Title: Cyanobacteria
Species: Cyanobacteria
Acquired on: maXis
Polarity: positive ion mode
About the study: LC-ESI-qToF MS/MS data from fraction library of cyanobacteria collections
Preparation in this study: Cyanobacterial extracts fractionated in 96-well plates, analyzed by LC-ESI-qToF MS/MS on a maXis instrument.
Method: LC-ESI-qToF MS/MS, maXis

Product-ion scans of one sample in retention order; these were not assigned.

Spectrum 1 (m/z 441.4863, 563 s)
107.082 49
201.128 45
271.153 50
316.728 43
332.083 55
374.925 48
413.177 51
419.225 53
439.237 100
439.495 50

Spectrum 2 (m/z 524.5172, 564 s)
179.028 6
185.125 9
203.099 8
250.244 8
252.879 9
265.262 7
272.189 8
273.208 12
302.717 11
372.180 7
376.048 9
390.942 9
408.858 7
410.654 7
456.312 6
480.526 8
489.277 8
521.215 8
521.395 6
521.877 8
522.296 9
522.439 7
522.595 100

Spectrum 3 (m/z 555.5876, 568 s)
142.943 48
158.963 44
161.027 45
207.134 38
209.040 40
243.942 45
257.057 38
271.084 36
274.835 41
336.919 37
352.896 34
353.038 34
372.084 40
430.899 40
468.178 44
509.767 47
526.350 36
552.355 50
553.281 27
553.316 45
553.360 40
553.395 100
554.070 40

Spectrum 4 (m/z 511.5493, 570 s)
143.093 100
144.097 64
159.079 65
202.105 60
214.151 45
226.955 51
243.941 45
257.258 52
282.313 61
284.285 49
306.889 39
314.297 52
320.867 63
324.983 47
343.171 55
394.432 42
463.146 42
463.253 45
488.116 67
494.280 52
505.714 43
507.801 47
508.308 51
508.534 43
508.588 84
509.314 46
509.546 41
509.578 75

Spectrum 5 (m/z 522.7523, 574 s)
179.042 52
185.887 54
189.088 48
252.870 53
264.259 47
270.312 65
288.921 51
317.906 44
318.872 65
335.184 58
342.933 65
362.935 53
375.220 46
385.233 57
400.251 47
434.199 58
440.252 53
445.284 68
449.235 53
456.292 54
468.119 51
485.291 46
488.293 58
490.432 49
520.325 53
520.370 46
520.591 100
521.251 52

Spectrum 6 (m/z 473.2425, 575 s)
116.049 15
128.144 6
134.088 5
149.054 6
172.115 21
173.116 6
174.111 6
179.103 5
200.954 5
206.082 6
217.102 6
239.163 6
268.967 6
285.956 5
286.044 8
303.133 5
313.178 6
351.075 8
376.767 6
393.308 6
405.166 5
434.278 6
440.227 5
441.769 6
471.056 5
471.105 100
471.207 7
471.284 11

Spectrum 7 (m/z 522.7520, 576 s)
198.090 59
207.098 58
226.949 44
250.151 58
257.070 58
270.327 75
283.268 87
320.869 67
333.119 56
361.368 59
362.780 59
421.144 64
425.224 73
450.168 69
456.926 72
457.330 59
459.947 67
466.713 100
480.513 50
481.014 70
505.358 44
519.577 62
520.574 55
520.620 72

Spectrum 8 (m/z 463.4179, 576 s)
134.100 61
157.098 64
200.948 54
242.288 57
252.937 47
263.132 55
270.314 47
271.321 55
287.155 57
298.317 81
299.063 57
312.021 57
313.699 55
327.125 51
339.288 51
377.200 59
389.215 57
389.293 81
393.209 100
399.251 34
409.761 68
416.380 49
425.253 49
436.295 51
460.817 66
461.133 57
461.488 82

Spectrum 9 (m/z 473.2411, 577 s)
116.052 16
128.141 8
129.152 7
129.990 7
132.994 8
168.973 7
172.115 43
173.115 8
200.944 7
204.085 8
226.079 7
256.252 7
268.024 13
270.975 7
272.946 7
277.178 9
286.036 7
292.228 7
319.218 8
336.921 8
401.295 7
442.271 8
453.366 8
471.105 100
471.179 12
471.261 11
471.321 11
471.385 9

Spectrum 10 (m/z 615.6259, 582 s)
145.102 22
177.117 21
203.117 27
227.139 24
284.817 22
319.815 30
337.078 21
344.235 24
346.887 30
357.197 18
373.261 24
377.212 22
451.201 22
481.254 31
525.371 21
531.445 31
547.352 24
548.346 21
549.152 22
566.156 26
578.373 22
582.308 25
607.449 25
612.367 26
612.523 17
613.343 100

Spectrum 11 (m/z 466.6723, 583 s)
111.116 75
129.985 48
167.105 54
172.116 43
185.979 49
214.178 61
214.266 100
239.230 46
242.283 43
307.754 45
309.197 52
315.156 55
315.700 45
359.136 55
366.750 77
377.709 54
379.653 64
394.227 47
399.258 73
417.269 48
419.491 63
436.246 67
446.414 49
463.258 60
463.287 71
463.778 51
464.296 77
465.167 58

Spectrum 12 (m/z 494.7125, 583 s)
150.967 39
158.969 39
181.969 42
187.082 48
200.973 34
208.991 35
211.079 34
226.949 100
231.017 34
232.138 47
242.284 41
271.312 40
289.168 37
293.055 42
313.290 34
410.151 39
411.219 36
424.207 66
424.227 35
447.192 34
451.392 46
453.780 39
453.822 34
478.372 35
486.281 70
492.302 39
492.548 87
492.812 41

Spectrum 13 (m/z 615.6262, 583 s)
161.141 34
167.146 47
189.162 36
221.140 32
226.948 31
293.153 31
297.190 36
310.300 36
329.146 40
336.227 34
345.908 31
349.202 31
357.204 39
393.303 31
410.949 33
437.301 42
515.322 40
529.308 44
534.259 36
556.115 37
568.064 33
569.340 32
604.367 31
613.282 33
613.331 100
613.449 32

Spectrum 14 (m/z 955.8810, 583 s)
139.113 58
140.044 67
153.086 56
199.060 61
226.946 93
248.093 75
313.276 79
362.925 61
372.338 63
382.924 57
390.908 85
416.899 57
423.265 60
441.170 72
450.083 85
480.509 58
494.571 93
502.343 57
522.414 76
522.589 71
524.832 58
553.304 63
566.869 57
609.081 60
634.892 60
945.838 63
952.493 64
953.591 100

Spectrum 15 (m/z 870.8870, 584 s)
227.946 6
244.080 6
288.096 4
494.563 4
502.335 100
503.336 31
504.342 9
558.321 6
559.329 4
566.431 4
572.337 4
586.349 4
614.398 5
656.430 7
657.421 4
670.456 4
682.495 3
683.481 7
684.459 5
698.480 9
699.488 7
710.588 3
729.486 5
730.479 3
736.581 4
768.522 4
852.619 14
853.618 8

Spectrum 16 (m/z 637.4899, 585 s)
174.106 12
226.949 39
265.960 14
287.185 13
362.927 14
406.240 12
430.907 22
459.206 15
460.232 12
477.240 16
485.232 15
499.202 17
503.237 19
509.285 15
515.263 22
531.231 12
545.253 100
546.250 35
554.657 13
563.265 14
565.284 26
569.342 15
573.254 42
574.253 16
586.019 14
609.273 20
619.289 54
620.301 28

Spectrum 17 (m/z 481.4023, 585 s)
140.959 56
179.143 68
256.258 100
256.292 60
328.908 68
339.104 70
388.841 71
395.140 65
399.705 56
400.258 56
438.337 63
439.303 67
441.308 62
465.322 49
477.576 89
478.786 63
479.258 65
479.348 76

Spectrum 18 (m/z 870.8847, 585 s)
226.950 20
301.214 8
366.260 9
371.208 7
399.253 7
421.925 6
476.387 6
494.566 14
495.566 7
502.336 100
503.335 40
504.338 11
520.428 6
592.377 6
634.884 8
656.439 6
669.211 10
670.450 8
682.485 13
698.495 7
699.496 8
728.487 7
737.534 6
754.492 7
852.620 15
854.633 7
867.599 6
868.543 8

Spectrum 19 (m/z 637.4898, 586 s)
95.086 23
158.961 18
226.944 24
294.935 24
355.215 22
362.928 26
430.915 35
459.220 18
475.210 27
486.200 30
486.230 43
500.218 26
503.239 27
514.225 27
535.275 38
545.254 100
546.085 19
546.257 94
548.274 29
551.300 20
559.261 25
564.280 22
565.277 31
566.296 27
573.247 80
619.292 42
634.442 23
635.762 19

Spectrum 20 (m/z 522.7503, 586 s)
106.990 67
127.113 65
142.939 100
184.885 47
199.091 56
270.313 100
277.697 83
281.226 69
320.862 56
360.775 84
433.305 60
435.208 77
455.291 69
465.747 57
484.223 60
490.456 45
501.395 64
504.331 47
507.432 45
519.836 52
520.338 49
520.574 81
521.175 61

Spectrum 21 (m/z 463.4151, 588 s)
127.143 53
175.061 57
226.944 56
242.288 90
262.939 56
315.168 57
320.182 53
375.160 54
377.108 72
383.070 53
389.212 59
425.288 56
439.907 100
460.256 51
460.285 65
460.315 72
460.755 59
461.155 51
461.225 54
461.319 57
461.374 57
461.802 54

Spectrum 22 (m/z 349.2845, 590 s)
158.970 100
177.118 75
288.041 68
330.236 69
347.125 71
347.168 49
347.207 61

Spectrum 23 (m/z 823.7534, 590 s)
150.128 74
203.189 70
220.916 51
226.951 100
227.951 48
349.279 67
360.198 63
382.288 50
392.931 63
405.232 59
439.253 51
448.222 50
457.881 44
484.864 48
497.301 95
498.892 49
509.623 62
521.340 50
526.459 49
551.315 54
566.901 46
567.273 55
569.277 50
603.290 48
687.338 46
687.379 57
820.488 61
821.599 73

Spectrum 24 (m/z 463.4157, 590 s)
127.145 74
159.000 61
162.060 71
186.896 69
226.953 50
299.150 94
311.293 66
328.142 71
359.209 60
360.689 82
373.209 56
393.222 100
394.214 56
395.301 77
403.332 74
425.329 63
428.721 84
443.793 79
453.244 82
461.242 61
461.285 69
461.349 71

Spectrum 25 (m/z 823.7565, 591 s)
127.145 24
144.069 30
151.034 24
158.955 27
198.963 26
203.186 28
241.073 24
277.173 25
278.187 25
349.196 56
357.169 27
378.908 24
400.142 24
404.228 22
405.790 36
430.914 37
466.529 40
493.295 39
497.308 59
567.276 100
567.390 25
590.483 24
622.470 22
665.482 24
668.586 24
788.896 23
819.521 25
821.522 29

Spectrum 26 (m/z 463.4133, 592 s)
124.914 100
129.990 73
141.128 85
141.954 59
153.995 78
188.037 70
222.134 78
239.026 80
242.276 59
243.094 59
312.107 75
329.243 66
341.198 59
350.861 61
359.203 61
377.221 75
383.231 70
391.911 71
393.190 47
399.243 64
426.212 71
432.677 76
443.773 76
444.167 68
460.180 66
460.304 85
461.280 44
461.410 75

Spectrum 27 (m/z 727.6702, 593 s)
111.042 68
145.096 69
189.092 72
238.906 58
247.053 74
247.134 58
263.137 58
303.125 67
308.826 62
316.106 61
345.116 57
349.261 57
366.906 60
376.284 85
444.415 61
476.382 57
508.584 62
527.891 71
545.386 58
558.413 58
566.912 60
613.401 89
664.955 100
685.422 61
686.469 62
713.445 60
724.505 61
725.474 58

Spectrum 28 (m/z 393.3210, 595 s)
113.058 60
137.132 100
149.025 42
156.973 61
177.085 79
203.139 58
227.115 54
265.143 55
278.214 75
296.125 61
331.183 61
349.184 78
362.182 79
364.321 52
367.884 58
391.149 61
391.182 61
391.243 63
391.310 93

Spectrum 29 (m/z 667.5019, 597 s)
226.949 31
252.172 22
421.245 32
422.245 24
437.199 20
448.262 27
451.221 25
465.234 26
466.237 41
488.872 20
493.232 19
503.240 62
504.247 29
521.287 20
522.300 29
537.253 23
538.255 21
547.230 30
549.283 82
550.291 27
566.290 100
567.289 69
575.264 39
576.276 31
593.276 33
649.303 43
664.493 28
665.433 22

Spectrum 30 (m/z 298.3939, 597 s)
103.044 76
119.089 54
184.887 100
211.206 62
214.868 61
215.940 84
234.228 71
255.141 54
257.249 53
258.927 59
264.188 49
283.172 64
296.170 55

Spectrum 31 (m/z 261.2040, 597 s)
259.080 96
259.115 100
259.291 81

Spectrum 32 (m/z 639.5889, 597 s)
156.074 53
158.964 61
173.133 56
200.942 63
216.089 70
226.953 59
239.963 57
252.172 59
255.100 64
263.154 57
265.960 53
269.234 54
284.263 61
307.249 56
327.994 57
332.143 53
357.228 56
370.863 63
397.281 66
406.005 64
474.783 61
494.483 57
569.316 63
583.612 66
606.334 60
609.876 59
637.230 56
637.379 100

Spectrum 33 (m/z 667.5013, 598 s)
226.950 24
311.301 15
407.216 14
421.235 15
422.245 44
452.219 14
465.230 19
466.234 29
476.256 16
491.201 17
502.242 18
503.241 43
504.246 31
521.287 47
522.295 31
523.306 15
548.270 15
549.287 100
550.290 44
551.261 17
565.278 22
566.287 68
567.287 41
575.264 23
576.266 21
593.275 29
594.280 17
649.304 48

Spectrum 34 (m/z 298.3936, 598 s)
158.956 79
165.013 94
184.891 63
201.066 92
212.858 92
252.874 92
283.178 67
296.148 100

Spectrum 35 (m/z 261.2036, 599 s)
147.047 57
147.080 92
180.950 51
181.084 43
259.071 50
259.113 100
259.278 48

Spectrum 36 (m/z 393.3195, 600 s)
149.017 74
158.961 74
223.112 100
251.124 69
252.131 66
265.269 72
333.275 71
345.081 91
351.009 78
353.286 62
364.309 64
376.385 83
391.189 69
391.240 66

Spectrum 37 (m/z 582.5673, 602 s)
158.966 69
199.127 61
214.152 57
226.950 100
243.170 78
262.880 61
271.086 64
282.248 56
293.880 56
294.935 51
308.878 61
311.940 60
331.669 62
359.258 74
360.292 60
362.933 51
386.243 49
400.245 50
411.238 54
443.872 53
444.816 57
548.339 74
551.316 57
571.920 71
572.419 62
579.354 58
580.337 51
580.443 97

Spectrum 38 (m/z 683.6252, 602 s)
139.071 62
147.043 62
147.999 66
169.117 62
214.120 74
216.915 86
224.097 77
226.948 62
234.076 68
291.182 71
309.020 58
313.277 71
320.859 85
346.799 100
366.192 77
373.247 69
385.180 65
405.200 74
406.133 82
410.467 77
491.189 80
508.460 66
515.262 65
523.264 65
552.297 60
598.900 66
628.391 60
680.476 62

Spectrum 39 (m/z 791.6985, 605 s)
109.102 6
137.091 6
155.106 20
160.095 6
227.206 6
229.143 20
239.240 12
241.146 5
253.042 6
270.226 5
299.147 17
309.249 6
313.273 56
313.359 6
314.278 15
373.184 53
374.188 12
467.373 100
468.378 36
485.381 6
611.412 29
612.414 11
629.425 14
630.430 10
758.002 9
773.464 9
774.453 7
789.513 6

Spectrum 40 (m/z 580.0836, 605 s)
106.947 46
131.070 41
233.174 44
243.935 44
252.875 38
255.155 40
265.141 38
272.201 53
281.170 40
293.169 38
321.259 40
348.272 49
395.171 47
422.332 44
432.384 42
440.949 40
443.874 40
447.293 38
469.403 55
486.295 47
530.326 37
543.376 40
550.411 40
561.393 42
571.413 46
576.886 100
577.249 39
577.391 61

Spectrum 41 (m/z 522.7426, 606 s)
117.092 27
123.116 35
129.063 28
156.077 29
177.022 33
182.972 25
184.889 31
189.984 32
221.136 32
251.124 25
305.095 24
306.898 25
320.851 24
345.326 29
348.168 25
359.376 27
432.673 24
433.703 25
440.723 35
454.355 25
456.848 24
480.508 37
481.519 36
495.751 29
505.299 25
519.839 24
520.351 25
520.581 100

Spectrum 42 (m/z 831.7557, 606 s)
175.029 16
199.102 18
226.951 30
255.937 19
282.278 22
303.093 17
313.280 31
314.272 25
315.102 27
441.301 18
487.233 22
497.305 74
498.310 17
557.277 20
569.334 24
575.274 25
650.574 25
664.408 24
668.569 22
669.579 28
703.435 27
704.439 26
743.471 20
785.476 100
786.484 59
787.478 17
788.485 43
814.503 19

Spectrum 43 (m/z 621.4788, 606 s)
142.931 26
211.097 30
231.076 29
270.988 26
293.128 28
315.133 28
434.242 26
448.214 29
459.221 26
460.225 53
461.231 42
473.203 30
474.277 34
475.257 26
506.263 35
519.233 35
520.242 29
536.234 35
545.916 31
547.264 100
548.265 64
549.289 62
550.280 44
573.367 28
599.359 28
601.256 35
607.271 26
618.463 28

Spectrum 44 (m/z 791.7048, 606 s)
149.095 12
173.121 10
210.127 12
226.948 18
227.122 9
229.145 18
299.145 24
300.149 10
313.272 80
314.274 30
329.893 11
355.216 9
373.184 49
467.372 100
468.371 35
469.387 14
469.936 10
485.385 9
497.294 9
592.492 13
608.517 10
611.413 39
613.421 10
629.419 32
728.452 10
746.514 10
772.532 10
788.038 10

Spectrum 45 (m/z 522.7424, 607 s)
146.103 20
157.085 18
157.140 20
184.887 38
210.156 26
219.068 19
237.103 26
250.938 20
252.134 22
261.972 24
269.303 19
270.316 22
275.021 20
275.900 19
290.826 21
298.338 21
320.862 37
387.895 19
388.838 19
417.235 21
433.186 24
474.333 34
483.564 21
485.318 31
519.825 19
520.343 23
520.584 100
521.217 28

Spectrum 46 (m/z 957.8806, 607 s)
112.976 33
163.056 36
199.097 39
226.949 49
239.101 31
242.925 30
261.061 39
269.095 40
313.270 32
319.090 33
347.092 30
414.034 33
441.290 34
479.325 33
495.290 41
522.597 36
527.355 35
530.082 36
576.024 42
600.982 37
659.359 50
701.374 100
702.363 45
702.914 32
770.867 35
785.420 34
797.563 33
955.575 78

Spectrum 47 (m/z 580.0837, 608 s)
90.975 64
108.094 66
115.107 66
167.105 69
203.063 72
214.149 80
243.940 62
254.297 100
272.201 79
294.936 62
362.918 72
395.443 87
413.274 89
443.875 64
446.888 66
447.898 64
456.312 90
458.746 80
459.377 69
508.927 67
512.380 67
555.533 64
571.388 90
571.435 80
576.397 72
576.511 70
577.281 79
577.357 77

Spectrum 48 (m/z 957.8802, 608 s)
158.961 34
226.948 86
227.954 27
280.242 28
296.222 26
313.278 58
326.220 29
403.124 27
407.105 31
430.902 28
481.518 28
481.557 39
483.306 48
484.413 26
490.404 26
492.550 26
495.306 39
496.286 26
522.614 28
523.606 28
529.030 28
531.447 28
659.347 59
701.372 100
702.363 57
750.776 30
795.577 31
925.610 28

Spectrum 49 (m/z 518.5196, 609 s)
110.111 17
125.122 15
147.972 14
177.109 12
198.109 13
204.179 12
216.101 14
227.136 14
241.062 12
243.939 15
249.066 29
266.204 18
305.130 57
323.144 13
349.189 12
361.192 68
362.190 38
404.820 15
413.258 14
417.260 37
419.274 13
473.313 100
474.326 24
475.318 13
477.266 16
487.268 22
488.767 16
516.381 14

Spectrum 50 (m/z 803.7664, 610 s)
189.025 7
211.111 7
226.952 16
239.018 7
301.140 16
326.806 8
329.083 7
363.904 7
367.225 8
396.445 7
410.480 14
410.673 6
413.266 100
414.269 38
415.271 6
417.077 7
430.905 7
454.294 7
459.454 7
468.717 7
499.906 8
551.274 6
611.465 6
698.490 7
768.494 8
785.860 8
788.529 7
801.488 11

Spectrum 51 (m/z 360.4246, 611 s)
150.191 39
158.961 44
222.994 44
226.950 100
273.118 52
303.142 34
332.010 35
352.959 45
